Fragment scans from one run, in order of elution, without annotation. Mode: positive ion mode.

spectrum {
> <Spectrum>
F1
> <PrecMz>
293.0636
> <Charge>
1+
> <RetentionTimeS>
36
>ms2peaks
56.912|52
66.006|62
70.981|62
74.097|105
84.081|94
90.977|74
95.049|77
116.071|102
285.718|80
285.774|72
293.063|1000
}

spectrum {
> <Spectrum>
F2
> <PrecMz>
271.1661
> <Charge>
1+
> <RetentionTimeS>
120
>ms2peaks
84.960|53
87.044|48
90.977|60
93.070|38
94.065|51
109.101|44
133.065|55
136.076|65
174.900|45
192.138|112
195.795|35
220.905|52
248.901|68
271.166|1000
}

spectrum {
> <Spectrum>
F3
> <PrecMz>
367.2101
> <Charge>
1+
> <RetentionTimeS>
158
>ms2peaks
90.977|66
93.070|53
95.086|59
105.070|49
119.086|51
120.081|59
121.102|47
126.022|43
147.045|45
171.117|60
175.147|45
247.134|43
285.160|100
367.209|1000
}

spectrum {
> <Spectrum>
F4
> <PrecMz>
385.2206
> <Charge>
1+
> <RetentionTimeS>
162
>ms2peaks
81.070|53
89.060|61
102.092|44
119.086|43
133.101|47
137.096|41
147.117|40
161.096|38
192.102|39
255.210|37
297.222|58
315.232|90
333.243|51
385.220|1000
}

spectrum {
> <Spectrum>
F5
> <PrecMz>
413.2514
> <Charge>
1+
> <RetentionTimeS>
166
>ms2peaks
67.055|39
68.913|37
70.066|117
72.081|58
95.086|46
117.055|55
121.101|57
141.103|52
143.085|37
201.074|54
373.754|38
395.239|71
395.294|42
413.251|1000
}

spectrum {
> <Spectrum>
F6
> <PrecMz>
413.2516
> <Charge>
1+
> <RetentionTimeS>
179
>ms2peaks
69.070|63
70.066|133
72.081|64
81.070|117
93.070|59
95.086|123
103.039|98
105.070|97
121.102|125
325.108|92
325.217|69
352.256|64
395.241|146
413.252|1000
}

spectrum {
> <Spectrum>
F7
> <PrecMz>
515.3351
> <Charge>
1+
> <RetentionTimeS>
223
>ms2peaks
59.050|67
69.070|62
85.029|66
89.060|74
91.890|102
95.086|76
107.086|56
142.939|127
162.113|134
194.162|55
217.891|55
301.152|56
389.284|63
515.335|1000
}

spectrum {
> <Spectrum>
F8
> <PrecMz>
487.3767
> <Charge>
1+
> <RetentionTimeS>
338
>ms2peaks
90.977|76
95.086|72
108.089|87
109.101|127
113.060|80
119.085|74
121.101|104
123.081|86
149.096|76
165.091|114
250.840|76
258.057|102
373.807|77
487.376|1000
}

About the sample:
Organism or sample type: Mus musculus
Acquired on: Q Exactive
Material: feces
Method: C18 positive mode DDA Q Exactive
Dataset: Maternal Infant Mouse Antibiotics
